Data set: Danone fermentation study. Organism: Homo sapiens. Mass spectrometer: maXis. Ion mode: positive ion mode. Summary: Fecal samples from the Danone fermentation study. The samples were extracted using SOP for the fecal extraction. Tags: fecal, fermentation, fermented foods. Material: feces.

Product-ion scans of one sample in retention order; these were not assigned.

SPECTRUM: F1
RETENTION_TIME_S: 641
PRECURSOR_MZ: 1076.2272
#Product m/z	Int.
87.0408	4
117.0946	3
270.2813	3
296.1976	4
489.3074	3
654.9269	3
696.9399	3
763.5096	4
853.5923	3
861.6017	3
989.6781	5
1047.7317	5
1048.7318	3
1052.7225	5
1053.2244	4
1068.0494	4
1071.7889	4
1073.1777	5
1073.2467	12
1073.7358	25
1074.2603	14
1076.2340	100

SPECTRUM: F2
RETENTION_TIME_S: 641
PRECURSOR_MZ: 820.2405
#Product m/z	Int.
87.0452	43
159.1361	12
335.2177	12
423.2596	14
457.3190	13
497.6745	14
568.8940	12
583.4028	14
603.4341	12
626.4213	27
786.5449	19
787.0233	22
816.0659	41
816.5635	31
816.6169	15
817.0638	17
817.5610	18
817.7116	14
818.2432	20
818.5638	18
818.6068	15
820.2399	100

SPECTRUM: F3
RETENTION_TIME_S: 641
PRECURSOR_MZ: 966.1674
#Product m/z	Int.
138.0682	10
157.1236	10
226.9621	9
227.1327	9
460.9671	11
786.9969	10
835.1969	11
901.5963	11
908.6157	10
913.6343	12
921.6141	32
933.6615	12
942.6659	22
943.1558	22
961.6600	21
962.6683	10
963.1866	37
963.6877	27
964.1066	11
964.2200	10
964.6497	11
966.1635	100

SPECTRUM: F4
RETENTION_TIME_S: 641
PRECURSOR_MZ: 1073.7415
#Product m/z	Int.
87.0475	73
175.1348	42
204.1317	31
226.1171	30
261.1093	25
261.1776	28
308.1897	26
357.1933	29
417.2522	28
656.0477	25
706.4868	29
707.4457	26
816.5784	32
863.4751	32
946.2227	33
983.6605	28
1041.0314	28
1053.2295	83
1053.7405	42
1054.2378	42
1071.2609	29
1073.7390	100

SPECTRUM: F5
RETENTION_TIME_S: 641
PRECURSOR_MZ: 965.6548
#Product m/z	Int.
87.0434	8
140.9773	10
172.0733	8
223.0161	10
232.1305	11
233.1889	7
337.0679	7
511.8339	9
534.0156	7
900.3345	10
921.6132	9
942.6474	8
943.1588	17
943.6591	7
961.1549	20
961.6754	17
962.0312	8
962.6719	13
963.1878	33
963.3183	7
963.6932	22
965.6616	100

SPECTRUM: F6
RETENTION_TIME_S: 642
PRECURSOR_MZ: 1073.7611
#Product m/z	Int.
81.0307	21
87.0447	91
200.1268	21
417.2492	31
533.3395	22
604.4376	21
726.1732	21
778.3176	24
824.5380	20
872.5626	20
980.7955	24
994.2603	23
1024.1863	30
1040.2230	27
1052.7133	43
1052.7690	24
1053.2220	59
1053.6874	28
1053.7426	27
1071.2819	32
1071.7404	21
1073.7482	100

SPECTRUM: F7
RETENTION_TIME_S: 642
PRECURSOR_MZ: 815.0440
#Product m/z	Int.
81.0344	18
87.0450	18
99.0813	20
157.1269	13
175.1319	20
186.1224	13
287.1864	14
291.1713	13
295.8604	16
341.2027	18
352.2471	13
506.3357	13
531.4141	32
532.4085	15
650.0459	14
771.8351	15
791.5374	14
812.0336	19
812.5660	23
812.8769	14
813.2499	14
815.0408	100

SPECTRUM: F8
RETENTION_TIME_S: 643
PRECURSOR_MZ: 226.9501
#Product m/z	Int.
90.9267	3
90.9768	100
91.0086	3
91.9793	10
118.9637	4
119.9758	5
127.9758	4
129.9668	4
158.9636	45
159.9692	5
161.9685	15
179.9746	4
184.9831	6
211.1195	5

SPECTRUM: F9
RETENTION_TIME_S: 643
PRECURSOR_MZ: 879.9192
#Product m/z	Int.
81.0329	16
87.0442	18
117.0890	21
215.1615	15
273.2039	22
313.0300	15
560.5270	18
644.9766	15
821.5565	17
821.8853	49
844.0541	15
861.2598	57
861.6014	17
864.6718	16
867.8938	20
871.9816	15
877.2905	24
877.5662	17
877.6746	15
877.9327	25
878.2729	63
879.9230	100

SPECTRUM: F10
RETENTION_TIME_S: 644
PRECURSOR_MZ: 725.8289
#Product m/z	Int.
81.0303	8
87.0440	13
117.0897	7
200.1225	5
203.1292	5
233.1721	5
244.1656	4
267.1757	3
287.1865	3
305.8792	3
475.2864	3
685.4336	22
686.4291	6
706.1456	3
706.8152	3
709.4731	3
723.1616	25
723.4263	3
723.4987	26
723.8366	20
724.1723	16
725.8264	100

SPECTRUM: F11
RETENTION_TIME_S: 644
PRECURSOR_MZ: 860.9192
#Product m/z	Int.
99.0784	52
115.0745	73
158.1377	43
175.1327	57
186.1239	60
244.1753	56
306.2037	48
326.2231	51
337.1050	52
342.0461	44
440.3120	51
447.2879	68
505.3348	47
525.3585	44
554.3801	53
670.4564	48
785.5052	44
853.5778	99
857.5469	54
857.6523	58
859.0191	70
859.2828	100

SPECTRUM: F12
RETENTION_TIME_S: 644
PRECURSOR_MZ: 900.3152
#Product m/z	Int.
117.0925	16
226.9496	22
293.1935	21
313.1996	29
438.7940	17
559.5167	29
720.8184	17
758.0289	16
772.0198	17
796.5408	18
814.5458	23
815.5529	16
816.0571	23
837.7576	17
880.2882	17
896.5652	17
896.6892	18
897.3141	32
897.9780	61
898.1817	17
898.2987	74
898.6427	100

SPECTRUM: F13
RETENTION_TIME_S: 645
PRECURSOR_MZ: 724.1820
#Product m/z	Int.
87.0444	44
117.0921	23
206.1325	14
229.1382	25
258.1591	14
267.1810	14
429.2845	15
525.3472	16
685.4333	100
686.4341	32
687.4370	13
706.1380	24
709.4863	16
721.4984	25
721.8454	15
722.1774	18
722.5109	14
724.1733	73

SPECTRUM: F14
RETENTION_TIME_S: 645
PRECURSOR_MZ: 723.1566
#Product m/z	Int.
81.0308	24
87.0442	82
88.0477	17
117.0924	63
157.1247	21
175.1297	20
200.1213	23
233.1737	20
325.2144	29
337.1065	18
389.2498	17
487.3242	19
505.3408	20
685.4401	100
686.4344	38
718.5121	22
719.4886	16
721.5025	38
723.1556	64

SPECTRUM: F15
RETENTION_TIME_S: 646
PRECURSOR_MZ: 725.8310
#Product m/z	Int.
81.0318	5
87.0451	7
99.0793	5
117.0903	5
200.1230	4
215.1460	3
229.1435	4
233.1770	4
273.1946	2
325.2222	5
438.2893	3
679.4560	3
685.4324	18
686.4390	8
718.1642	2
718.5045	4
722.5226	3
723.1615	15
723.5001	17
723.8379	17
724.1721	20
725.8278	100

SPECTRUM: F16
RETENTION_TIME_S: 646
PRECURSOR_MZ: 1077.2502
#Product m/z	Int.
81.0318	3
87.0427	5
418.2633	3
708.4504	3
845.0493	3
938.6773	3
990.1897	4
1048.2362	3
1052.7113	3
1053.2246	4
1053.2894	3
1053.6322	5
1053.7269	6
1073.2615	17
1073.7653	20
1074.2576	16
1074.7727	17
1075.1693	4
1075.2864	7
1075.4442	3
1075.7250	100
1077.2461	90

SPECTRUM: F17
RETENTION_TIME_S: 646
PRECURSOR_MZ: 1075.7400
#Product m/z	Int.
87.0447	10
117.0892	4
261.1697	4
417.2396	5
531.3099	4
533.3412	6
679.4647	5
795.5314	4
873.0974	3
965.1474	4
970.6578	4
1019.7375	4
1024.0647	4
1029.3807	4
1030.9476	4
1048.1842	4
1053.0612	4
1053.2260	12
1053.7357	4
1073.2417	26
1073.7521	17
1075.7275	100

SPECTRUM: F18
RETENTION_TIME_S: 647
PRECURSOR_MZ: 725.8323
#Product m/z	Int.
81.0314	3
87.0420	4
99.0789	3
117.0910	4
157.1219	2
175.1345	4
200.1210	2
247.8320	3
305.8699	4
325.2180	2
331.2234	3
351.2249	3
685.4358	14
686.4406	7
706.1517	3
706.4891	2
706.8243	3
723.1608	9
723.4956	10
723.8425	8
724.1752	10
725.8301	100

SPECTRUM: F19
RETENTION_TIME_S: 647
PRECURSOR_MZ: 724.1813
#Product m/z	Int.
81.0325	20
87.0437	73
99.0782	19
101.0941	16
117.0873	28
267.1693	17
273.1929	16
345.2400	18
389.2496	16
447.2870	17
473.2668	14
505.3400	17
563.3715	14
663.4632	18
685.4363	70
686.4276	31
721.4473	21
721.5190	27
722.5136	19
724.1766	100

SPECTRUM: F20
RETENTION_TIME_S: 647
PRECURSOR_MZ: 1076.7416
#Product m/z	Int.
87.0459	3
175.1315	2
203.1257	3
255.1634	2
679.4366	2
795.5438	3
872.4709	2
989.6481	3
997.6387	3
1009.6848	2
1027.7061	3
1046.7209	3
1052.7058	3
1053.2223	6
1073.2422	8
1073.4181	2
1073.7444	30
1074.1295	3
1074.2584	13
1074.4852	3
1074.7764	15
1076.7401	100

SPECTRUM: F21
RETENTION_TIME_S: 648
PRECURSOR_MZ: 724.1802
#Product m/z	Int.
87.0439	35
117.0907	27
186.1240	14
203.1256	13
244.1666	21
273.1853	14
380.2411	13
383.2628	12
409.2603	15
447.3005	16
495.3249	12
496.3315	15
621.4122	13
679.4620	16
685.4359	48
686.4339	38
718.5118	22
718.8314	12
721.4983	17
721.6053	13
722.5060	20
724.1744	100

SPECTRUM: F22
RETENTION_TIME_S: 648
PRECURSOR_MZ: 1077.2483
#Product m/z	Int.
87.0404	4
157.1093	5
230.1496	3
737.5022	4
795.5554	3
914.6263	3
966.6626	3
1025.1837	3
1052.7059	7
1053.2218	5
1053.7498	4
1069.3722	4
1073.2469	18
1073.7489	18
1074.2582	28
1074.6685	4
1074.7275	6
1074.7689	8
1075.2739	10
1075.4869	4
1075.7292	92
1077.2426	100

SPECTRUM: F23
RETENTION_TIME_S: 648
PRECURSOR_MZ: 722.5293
#Product m/z	Int.
81.0313	78
87.0438	76
117.0916	100
157.1232	61
186.1259	61
200.1209	47
233.1755	93
244.1673	49
267.1811	64
305.8767	59
325.2179	98
345.2241	52
438.2861	57
447.2947	52
467.3023	66
496.3147	52
505.3510	48
679.4604	79
685.4418	95
686.4467	53
719.4996	55
722.5225	66

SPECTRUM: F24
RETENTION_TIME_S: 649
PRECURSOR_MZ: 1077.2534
#Product m/z	Int.
87.0446	4
175.1303	3
337.1015	4
371.2279	2
389.2535	6
475.2975	3
737.4974	3
1027.6821	2
1047.2043	3
1048.9341	2
1052.7173	4
1053.2220	3
1073.2551	7
1073.7651	10
1074.2500	8
1074.7751	11
1075.0815	3
1075.1425	3
1075.2805	9
1075.5776	3
1075.7308	52
1077.2501	100

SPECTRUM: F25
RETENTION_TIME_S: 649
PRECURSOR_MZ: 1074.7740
#Product m/z	Int.
87.0429	53
117.0913	40
184.8929	18
399.2475	21
503.3260	19
669.4654	21
679.4585	17
720.9675	17
785.5135	21
853.5863	39
854.6137	28
858.5812	20
861.5766	19
996.1928	19
1052.7285	18
1053.2263	31
1053.7296	30
1068.8569	26
1072.7762	20
1072.8641	23
1073.2340	75
1074.7771	100

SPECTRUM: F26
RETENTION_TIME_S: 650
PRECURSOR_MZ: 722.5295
#Product m/z	Int.
81.0285	28
99.0802	32
117.0887	73
175.1329	67
233.1781	27
244.1658	33
267.1783	33
305.8723	54
351.2236	29
364.2490	43
438.2944	26
447.2957	54
467.3117	31
496.3293	44
505.3302	57
506.3434	27
563.3671	29
679.4528	28
685.4305	100
686.4319	28
716.5163	47
719.4930	37

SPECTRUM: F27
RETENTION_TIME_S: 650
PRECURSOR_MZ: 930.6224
#Product m/z	Int.
81.0259	13
87.0461	23
163.0000	21
175.9750	14
313.1924	16
319.2183	13
362.9529	15
559.5187	13
587.0656	16
615.5384	13
615.5716	20
616.5905	26
663.4668	13
821.8868	13
855.1844	14
880.5764	18
907.6198	26
908.5481	15
926.8036	13
928.6393	28
929.0833	13
930.6185	100

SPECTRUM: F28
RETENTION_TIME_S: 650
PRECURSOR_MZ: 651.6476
#Product m/z	Int.
337.1041	100
338.1073	21
554.3876	3
648.1204	6
648.4406	13
648.5560	3
648.7869	5
649.4146	6

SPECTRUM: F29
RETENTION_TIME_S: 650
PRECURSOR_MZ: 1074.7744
#Product m/z	Int.
81.0306	17
203.0060	14
313.1987	13
337.0215	16
337.1061	23
447.2881	18
448.3123	12
649.4073	14
739.5128	15
765.4998	23
795.5325	14
853.5884	21
861.1759	15
955.6518	17
1040.4387	14
1052.7122	16
1053.2314	17
1070.7031	13
1071.2515	15
1071.7478	16
1073.2386	54
1074.7706	100

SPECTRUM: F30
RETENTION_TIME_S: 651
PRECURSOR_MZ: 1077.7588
#Product m/z	Int.
87.0414	7
186.1184	3
534.3856	4
679.4642	3
795.5397	3
881.2164	3
911.6139	3
911.6545	3
942.9662	3
970.6841	3
1054.2380	4
1074.1597	3
1074.2913	7
1074.7694	18
1075.2694	9
1075.5955	3
1075.7235	17
1075.9633	3
1076.0305	3
1076.0927	5
1076.2363	24
1077.7509	100
